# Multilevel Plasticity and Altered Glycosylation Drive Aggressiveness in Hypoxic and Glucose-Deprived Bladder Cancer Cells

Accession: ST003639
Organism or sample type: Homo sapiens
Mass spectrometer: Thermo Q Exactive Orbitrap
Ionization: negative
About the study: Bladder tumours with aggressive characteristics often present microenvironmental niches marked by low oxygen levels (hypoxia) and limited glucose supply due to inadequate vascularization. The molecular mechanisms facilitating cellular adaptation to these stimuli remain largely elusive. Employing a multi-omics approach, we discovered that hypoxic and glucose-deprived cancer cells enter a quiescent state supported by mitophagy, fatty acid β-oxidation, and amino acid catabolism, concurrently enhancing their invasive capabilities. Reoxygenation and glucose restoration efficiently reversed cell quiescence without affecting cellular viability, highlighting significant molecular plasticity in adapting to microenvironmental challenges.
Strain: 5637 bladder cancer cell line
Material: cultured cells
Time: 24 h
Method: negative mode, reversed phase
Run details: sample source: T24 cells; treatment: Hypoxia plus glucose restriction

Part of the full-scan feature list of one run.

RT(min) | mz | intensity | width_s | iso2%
4.57 | 161.9329 | 9.6e4 | 121 | -
4.57 | 109.9987 | 7.5e4 | 23 | -
4.57 | 279.8498 | 6.8e4 | 9 | -
4.57 | 313.8216 | 5.7e4 | 9 | -
4.59 | 491.1212 | 4.1e5 | 8 | -
4.59 | 338.8903 | 1.6e5 | 191 | -
4.59 | 339.8399 | 1.2e5 | 316 | -
4.59 | 315.8056 | 7.7e4 | 43 | -
4.59 | 241.2178 | 7.0e4 | 21 | -
4.59 | 169.8736 | 6.8e4 | 27 | -
4.61 | 147.9385 | 2.0e5 | 276 | -
4.61 | 174.9495 | 1.1e5 | 48 | -
4.61 | 178.9235 | 9.7e4 | 153 | -
4.61 | 178.9711 | 8.6e4 | 30 | -
4.61 | 146.0241 | 7.5e4 | 38 | -
4.61 | 176.9689 | 7.2e4 | 9 | -
4.61 | 376.8522 | 6.5e4 | 10 | -
4.63 | 456.7893 | 1.8e5 | 201 | -
4.63 | 438.8233 | 1.2e5 | 191 | -
4.63 | 217.0985 | 9.3e4 | 108 | -
4.63 | 299.8255 | 8.0e4 | 9 | -
4.63 | 226.9813 | 7.7e4 | 20 | -
4.66 | 197.1184 | 7.4e4 | 8 | -
4.66 | 326.9046 | 6.4e4 | 29 | -
4.68 | 376.8141 | 1.4e5 | 263 | -
4.68 | 387.8429 | 7.8e4 | 38 | -
4.68 | 188.9716 | 7.5e4 | 20 | -
4.70 | 333.2083 | 1.8e5 | 7 | -
4.70 | 176.9616 | 1.5e5 | 9 | -
4.70 | 451.1441 | 1.4e5 | 7 | -
4.70 | 237.0772 | 1.1e5 | 5 | -
4.70 | 341.8373 | 9.1e4 | 51 | -
4.70 | 156.0297 | 7.5e4 | 34 | -
4.72 | 454.8221 | 1.1e5 | 176 | -
4.72 | 180.9890 | 1.1e5 | 5 | -
4.72 | 322.9176 | 8.0e4 | 73 | -
4.72 | 235.9266 | 7.0e4 | 30 | -
4.74 | 144.9427 | 5.1e5 | 299 | -
4.74 | 321.8901 | 2.1e5 | 204 | -
4.74 | 322.8920 | 1.1e5 | 199 | -
4.74 | 276.8976 | 1.0e5 | 200 | -
4.74 | 119.9381 | 6.8e4 | 26 | -
4.74 | 173.0452 | 6.3e4 | 8 | -
4.77 | 353.2347 | 2.0e5 | 7 | -
4.77 | 314.8293 | 1.4e5 | 239 | -
4.77 | 316.8153 | 9.0e4 | 69 | -
4.77 | 538.7487 | 7.9e4 | 43 | -
4.79 | 312.8555 | 2.5e5 | 204 | -
4.79 | 176.9602 | 1.9e5 | 233 | -
4.79 | 214.8910 | 1.3e5 | 13 | -
4.79 | 174.9634 | 1.2e5 | 97 | -
4.79 | 187.8690 | 8.5e4 | 27 | -
4.79 | 187.8690 | 8.1e4 | 29 | -
4.79 | 221.8428 | 7.9e4 | 13 | -
4.79 | 171.0197 | 7.8e4 | 34 | -
4.81 | 156.8949 | 8.6e4 | 101 | -
4.81 | 392.8490 | 7.1e4 | 26 | -
4.81 | 163.0760 | 6.5e4 | 5 | -
4.83 | 370.8700 | 5.6e5 | 320 | -
4.83 | 229.1449 | 3.6e5 | 7 | -
4.83 | 359.9949 | 1.6e5 | 7 | -
4.83 | 175.9512 | 1.4e5 | 346 | -
4.83 | 403.8326 | 1.1e5 | 195 | -
4.85 | 310.8952 | 1.4e5 | 246 | -
4.85 | 241.1451 | 1.2e5 | 20 | -
4.85 | 469.7979 | 6.5e4 | 22 | -
4.87 | 299.8254 | 8.4e4 | 13 | -
4.87 | 290.8042 | 7.5e4 | 72 | -
4.87 | 75.0076 | 7.5e4 | 50 | -
4.87 | 362.8756 | 7.3e4 | 22 | -
4.87 | 238.8587 | 7.0e4 | 25 | -
4.87 | 226.9278 | 6.8e4 | 18 | -
4.90 | 450.8459 | 3.6e5 | 200 | -
4.90 | 238.9161 | 2.6e5 | 296 | -
4.90 | 242.9005 | 1.5e5 | 280 | -
4.90 | 397.0273 | 1.3e5 | 7 | -
4.90 | 467.8358 | 1.1e5 | 197 | -
4.90 | 360.8414 | 9.6e4 | 101 | -
4.90 | 195.9390 | 7.3e4 | 21 | -
4.90 | 294.8799 | 6.7e4 | 13 | -
4.90 | 239.1294 | 6.6e4 | 7 | -
4.92 | 327.8487 | 2.5e5 | 204 | -
4.92 | 384.8481 | 9.9e4 | 246 | -
4.92 | 186.8735 | 7.8e4 | 51 | -
4.92 | 265.8518 | 7.0e4 | 10 | -
4.94 | 308.8861 | 8.3e4 | 84 | -
4.94 | 372.9894 | 8.1e4 | 48 | -
4.94 | 281.8557 | 8.0e4 | 18 | -
4.94 | 169.9684 | 7.4e4 | 20 | -
4.94 | 316.8704 | 7.0e4 | 27 | -
4.94 | 202.0091 | 6.4e4 | 5 | -
4.94 | 109.0511 | 6.1e4 | 9 | -
4.96 | 129.0914 | 8.7e4 | 14 | -
4.96 | 307.9382 | 6.5e4 | 16 | -
4.98 | 197.0203 | 1.8e5 | 12 | -
4.98 | 192.9326 | 1.6e5 | 280 | -
4.98 | 150.9150 | 1.0e5 | 112 | -
4.98 | 174.8289 | 1.0e5 | 90 | -
4.98 | 211.9083 | 7.7e4 | 16 | -
5.01 | 308.8993 | 1.6e5 | 311 | -
5.01 | 224.9794 | 1.3e5 | 8 | -
5.01 | 214.8906 | 9.9e4 | 7 | -
5.01 | 313.8218 | 7.0e4 | 9 | -
5.03 | 127.1121 | 1.2e5 | 5 | -
5.03 | 305.9185 | 1.0e5 | 111 | -
5.03 | 316.8259 | 7.3e4 | 13 | -
5.03 | 522.7752 | 5.9e4 | 12 | -
5.05 | 178.9488 | 4.0e5 | 391 | -
5.05 | 289.9387 | 1.0e5 | 200 | -
5.05 | 201.1497 | 8.7e4 | 14 | -
5.05 | 296.8313 | 8.2e4 | 33 | -
5.05 | 227.2020 | 7.6e4 | 35 | -
5.05 | 338.8417 | 7.4e4 | 28 | -
5.05 | 371.8711 | 7.0e4 | 17 | -
5.07 | 139.1122 | 2.3e5 | 7 | -
5.07 | 215.1654 | 1.5e5 | 17 | -
5.07 | 213.1499 | 1.1e5 | 7 | -
5.07 | 387.8599 | 1.1e5 | 176 | -
5.07 | 449.8488 | 9.4e4 | 59 | -
5.07 | 424.7844 | 7.7e4 | 21 | -
5.07 | 376.8523 | 6.9e4 | 10 | -
5.09 | 179.0711 | 1.4e5 | 8 | -
5.09 | 161.8842 | 1.2e5 | 191 | -
5.09 | 163.8391 | 7.5e4 | 46 | -
5.09 | 175.0177 | 6.3e4 | 10 | -
5.11 | 114.9878 | 2.4e5 | 369 | -
5.11 | 241.9109 | 2.3e5 | 207 | -
5.11 | 367.0134 | 1.1e5 | 5 | -
5.11 | 214.8909 | 1.1e5 | 7 | -
5.11 | 254.9422 | 8.6e4 | 44 | -
5.11 | 407.7927 | 7.1e4 | 18 | -
5.11 | 149.9125 | 6.1e4 | 12 | -
5.14 | 483.8083 | 1.4e5 | 245 | -
5.14 | 309.8618 | 1.2e5 | 172 | -
5.14 | 118.9654 | 1.1e5 | 370 | -
5.14 | 222.8635 | 7.6e4 | 16 | -
5.16 | 227.1292 | 2.5e5 | 7 | -
5.16 | 337.8925 | 9.3e4 | 131 | -
5.16 | 165.9395 | 8.8e4 | 85 | -
5.16 | 308.9080 | 7.9e4 | 10 | -
5.16 | 75.0076 | 6.9e4 | 12 | -
5.16 | 156.0298 | 6.9e4 | 8 | -
5.18 | 297.1717 | 3.6e5 | 8 | -
5.18 | 196.9210 | 1.7e5 | 203 | -
5.18 | 185.1545 | 9.8e4 | 16 | -
5.18 | 176.9690 | 6.9e4 | 9 | -
5.18 | 226.9448 | 6.5e4 | 13 | -
5.18 | 311.8593 | 6.5e4 | 22 | -
5.18 | 182.9052 | 6.3e4 | 6 | -
5.20 | 199.1339 | 1.1e5 | 60 | -
5.20 | 159.0658 | 8.1e4 | 81 | -
5.20 | 241.2178 | 8.0e4 | 22 | -
5.22 | 166.8914 | 2.4e5 | 280 | -
5.22 | 193.9108 | 1.1e5 | 97 | -
5.22 | 226.9133 | 1.1e5 | 258 | -
5.22 | 306.7735 | 1.1e5 | 152 | -
5.22 | 120.8980 | 1.1e5 | 179 | -
5.22 | 150.9203 | 1.0e5 | 217 | -
5.22 | 138.8594 | 9.4e4 | 60 | -
5.22 | 188.9717 | 7.9e4 | 21 | -
5.22 | 184.9021 | 7.5e4 | 12 | -
5.22 | 257.8201 | 6.9e4 | 30 | -
5.24 | 614.2281 | 5.5e5 | 6 | -
5.24 | 424.2482 | 4.5e5 | 6 | -
5.24 | 187.1338 | 3.2e5 | 8 | -
5.24 | 584.1947 | 2.0e5 | 6 | -
5.24 | 629.2045 | 1.7e5 | 6 | -
5.24 | 196.9264 | 1.5e5 | 297 | -
5.24 | 598.2506 | 1.5e5 | 5 | -
5.24 | 132.9911 | 7.8e4 | 27 | -
5.24 | 305.9107 | 7.3e4 | 21 | -
5.24 | 149.8866 | 6.3e4 | 12 | -
5.27 | 176.9615 | 1.5e5 | 26 | -
5.27 | 338.9195 | 1.1e5 | 196 | -
5.27 | 308.7706 | 8.6e4 | 48 | -
5.27 | 387.8428 | 8.5e4 | 9 | -
5.29 | 438.8577 | 1.1e5 | 155 | -
5.29 | 202.0091 | 6.1e4 | 6 | -
5.31 | 318.8922 | 2.0e5 | 204 | -
5.31 | 211.1341 | 1.2e5 | 35 | -
5.31 | 135.9703 | 8.5e4 | 16 | -
5.31 | 313.8216 | 6.3e4 | 13 | -
5.33 | 225.9269 | 5.4e5 | 141 | -
5.33 | 178.9157 | 4.7e5 | 271 | -
5.33 | 166.0505 | 2.8e5 | 10 | -
5.33 | 214.8906 | 1.2e5 | 33 | -
5.33 | 267.8491 | 9.4e4 | 54 | -
5.33 | 418.8961 | 7.9e4 | 50 | -
5.35 | 388.8752 | 2.5e5 | 207 | -
5.35 | 324.8651 | 1.4e5 | 161 | -
5.35 | 174.9626 | 1.2e5 | 141 | -
5.35 | 173.0452 | 8.0e4 | 25 | -
5.38 | 232.8795 | 2.2e5 | 327 | -
5.40 | 198.8898 | 2.5e5 | 300 | -
5.40 | 124.9828 | 6.4e4 | 16 | -
5.42 | 243.1607 | 3.0e5 | 8 | -
5.42 | 214.8616 | 2.3e5 | 21 | -
5.42 | 297.8389 | 2.1e5 | 246 | -
5.42 | 189.8427 | 1.5e5 | 29 | -
5.42 | 168.8751 | 1.4e5 | 25 | -
